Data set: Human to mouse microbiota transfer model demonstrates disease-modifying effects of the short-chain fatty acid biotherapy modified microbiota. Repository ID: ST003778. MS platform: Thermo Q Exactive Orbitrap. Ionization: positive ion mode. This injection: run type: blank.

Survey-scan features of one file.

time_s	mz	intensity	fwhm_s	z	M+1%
475	800.8120	8.1e4	10	-	-
475	396.8740	8.0e4	19	-	-
476	212.0741	1.4e5	6	-	-
477	340.2943	1.7e5	15	-	-
477	121.9664	8.3e4	12	-	-
478	224.0919	1.2e5	98	-	-
478	146.9259	8.2e4	33	-	-
478	434.1904	8.1e4	5	-	-
478	245.1502	7.8e4	11	-	-
479	332.2583	1.2e5	13	-	-
479	229.1551	9.5e4	13	-	-
479	326.2815	7.6e4	24	-	-
480	202.1303	1.2e5	61	-	-
480	159.1496	9.9e4	41	-	-
480	280.1651	9.1e4	21	-	-
480	195.0659	8.3e4	15	-	-
480	211.1446	8.1e4	22	-	-
481	200.0925	1.2e5	66	-	-
481	601.4096	9.3e4	19	-	-
481	530.8211	7.9e4	14	-	-
482	453.4101	1.5e5	32	-	-
482	227.1993	1.1e5	14	-	-
482	424.0249	8.6e4	52	-	-
482	340.4262	8.2e4	30	-	-
483	340.6926	1.0e5	10	-	-
483	167.0821	7.8e4	85	-	-
484	340.3160	1.5e5	15	-	-
484	208.9390	9.2e4	9	-	-
484	182.0816	9.0e4	50	-	-
484	238.1916	8.6e4	33	-	-
484	237.1347	7.7e4	17	-	-
484	115.1232	7.6e4	26	-	-
485	340.2263	2.3e5	22	-	-
485	184.1451	2.0e5	170	-	-
485	464.8445	9.4e4	8	-	-
485	225.1236	8.1e4	14	-	-
485	312.8927	7.9e4	16	-	-
485	170.1405	7.9e4	6	-	-
485	99.0554	7.8e4	42	-	-
486	137.0600	1.7e5	96	-	-
486	130.1230	8.2e4	18	-	-
486	318.1309	7.6e4	12	-	-
486	231.1343	7.5e4	22	-	-
487	235.9131	2.6e5	36	-	-
487	232.1701	1.9e5	32	-	-
487	414.8513	8.6e4	7	-	-
487	182.1181	7.9e4	13	-	-
487	190.0505	7.4e4	13	-	-
488	314.1799	9.4e4	20	-	-
488	272.1129	8.6e4	53	-	-
489	138.0553	1.1e5	185	-	-
489	353.2069	8.8e4	38	-	-
489	195.1140	8.6e4	41	-	-
490	357.1445	1.0e5	91	-	-
490	121.0399	7.5e4	5	-	-
492	145.9858	2.4e5	263	-	-
492	153.1027	9.9e4	24	-	-
492	146.0928	9.2e4	30	-	-
493	183.0656	9.9e4	39	-	-
493	199.1086	7.8e4	30	-	-
494	256.1658	1.8e5	13	-	-
494	302.5657	1.2e5	12	-	-
494	340.8316	8.8e4	8	-	-
494	90.0551	8.4e4	24	-	-
494	352.8765	8.3e4	28	-	-
495	498.3423	1.1e5	30	-	-
495	442.9025	1.0e5	13	-	-
495	244.1296	8.6e4	18	-	-
495	332.1867	7.4e4	12	-	-
495	278.2122	2.0e5	19	-	-
495	227.1524	1.1e5	38	-	-
495	454.8473	8.9e4	22	-	-
495	120.0658	8.4e4	34	-	-
496	246.1341	1.9e5	20	-	-
496	209.1401	1.8e5	123	-	-
496	340.7190	1.2e5	16	-	-
496	293.1611	1.2e5	120	-	-
496	154.0978	1.1e5	21	-	-
496	288.1088	1.0e5	26	-	-
496	221.1176	9.7e4	48	-	-
496	542.8576	8.2e4	11	-	-
496	393.3129	8.0e4	26	-	-
496	299.2587	7.9e4	8	-	-
496	225.1235	7.8e4	8	-	-
496	601.4067	7.5e4	9	-	-
497	212.1292	1.7e5	14	-	-
497	340.1789	1.4e5	10	-	-
497	256.1776	8.3e4	8	-	-
497	337.2143	7.7e4	15	-	-
499	212.0746	1.9e5	17	-	-
499	453.2780	1.7e5	47	-	-
499	206.1549	1.0e5	34	-	-
499	252.1092	1.0e5	22	-	-
499	373.1847	1.0e5	7	-	-
499	203.1073	9.6e4	15	-	-
499	166.1079	9.4e4	32	-	-
499	348.2577	9.0e4	29	-	-
499	190.0503	7.7e4	9	-	-
500	212.0335	1.4e5	61	-	-
500	240.1331	8.3e4	10	-	-
